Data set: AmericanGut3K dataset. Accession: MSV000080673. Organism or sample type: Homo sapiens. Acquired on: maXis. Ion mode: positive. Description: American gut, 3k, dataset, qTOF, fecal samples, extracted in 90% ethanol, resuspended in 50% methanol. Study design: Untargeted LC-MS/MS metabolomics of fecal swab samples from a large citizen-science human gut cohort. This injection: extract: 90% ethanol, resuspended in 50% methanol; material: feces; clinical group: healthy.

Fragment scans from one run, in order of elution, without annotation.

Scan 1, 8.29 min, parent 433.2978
LOW (below 5%) | 182.9958
MID (5-25%) | 229.0031, 198.9904, 214.9853, 194.9957, 179.0031, 98.9837, 180.9804, 210.9917, 267.0927, 196.9758, 281.1050, 164.9845, 232.9945, 198.0196
HIGH (25-60%) | 213.0076, 197.0131
TOP (above 60% of base peak) | 433.3000

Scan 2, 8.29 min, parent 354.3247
LOW (below 5%) | 229.2065
MID (5-25%) | 332.3058, 314.2966, 75.0259, 95.0155, 117.0721, 131.0922, 113.0765, 121.0677, 349.3114, 333.3010, 77.0024, 147.0816, 295.2823, 97.0460, 149.0980
HIGH (25-60%) | 313.2938
TOP (above 60% of base peak) | 331.3030

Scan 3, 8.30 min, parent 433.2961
LOW (below 5%) | 180.9820
MID (5-25%) | 213.0083, 229.0026, 98.9841, 198.9922, 197.0128, 281.1079, 194.9955, 210.9926, 214.9883, 179.0020, 267.0920, 180.0007, 232.9976, 199.9880, 196.9811, 247.0089
TOP (above 60% of base peak) | 433.2990

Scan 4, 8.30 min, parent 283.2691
HIGH (25-60%) | 203.1784, 241.8546, 266.2135, 93.0660
TOP (above 60% of base peak) | 85.0203, 94.0684, 97.1027, 127.0792, 227.1375, 281.0357, 84.0523, 97.0728, 121.0661, 133.0835, 143.0875, 151.1474, 281.0844, 226.2192

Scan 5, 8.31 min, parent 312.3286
MID (5-25%) | 310.2813, 114.0582, 231.2140, 126.0959, 223.0326, 266.0008, 308.8989, 99.0444, 99.0289, 111.1189, 221.1951, 236.8782, 271.2829, 296.2590, 296.2858, 99.1186, 196.9549
TOP (above 60% of base peak) | 312.3263

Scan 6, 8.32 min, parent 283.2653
LOW (below 5%) | 240.2334, 85.1010, 264.2828, 248.1489, 238.8894, 248.1944, 125.0920, 163.9695, 238.1699, 83.0817, 107.0836, 215.8690, 79.0516, 281.2247, 121.1028
MID (5-25%) | 83.0489, 265.2617
TOP (above 60% of base peak) | 283.2641

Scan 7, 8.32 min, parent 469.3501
MID (5-25%) | 171.0150, 239.1149, 137.0085, 155.0236, 193.1946, 467.3375, 240.9995, 466.3704, 193.0200, 427.2570, 135.1239, 240.1117, 285.2392, 453.3462, 137.1272, 334.2254, 405.2812
TOP (above 60% of base peak) | 469.3491

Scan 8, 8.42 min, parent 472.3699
MID (5-25%) | 180.9797, 197.0108, 223.1187, 118.9997, 267.0974, 469.3809, 223.0929, 213.0079, 311.2939
HIGH (25-60%) | 153.0035, 239.1168, 472.3761, 433.3016, 361.1931, 155.0194, 121.0140
TOP (above 60% of base peak) | 171.0153, 137.0095

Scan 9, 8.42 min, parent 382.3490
HIGH (25-60%) | 103.0396, 261.1533, 75.0043, 214.1301, 145.1003, 146.1093, 147.0412, 321.3270, 168.0512, 201.1244
TOP (above 60% of base peak) | 145.0445, 111.1180, 338.3409, 169.1643, 161.1016, 81.0697, 221.1860, 359.3262

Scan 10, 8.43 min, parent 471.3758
MID (5-25%) | 179.0053, 155.0198, 172.0148, 198.9960, 331.3345, 240.1120, 197.0167, 251.0516, 118.9970, 315.1746, 194.9994
HIGH (25-60%) | 171.0144, 153.0038, 469.3790, 433.3012
TOP (above 60% of base peak) | 471.3749, 137.0073, 239.1123

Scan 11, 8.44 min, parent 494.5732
MID (5-25%) | 406.3314, 133.0815, 475.4174, 224.2167, 176.1371, 195.1248, 137.0119, 171.0076, 97.1042, 109.0962, 223.1224, 325.9427, 375.3709, 433.3315, 121.0106, 258.9863
HIGH (25-60%) | 98.9828
TOP (above 60% of base peak) | 494.5665

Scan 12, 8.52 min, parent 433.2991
MID (5-25%) | 194.9976, 229.0012, 179.0019, 214.9874, 197.0123, 180.9818, 247.0125, 198.9911, 267.0874, 164.9841, 210.9929, 198.0117, 217.0013, 196.9747, 281.1065
HIGH (25-60%) | 98.9837, 213.0073
TOP (above 60% of base peak) | 433.2977
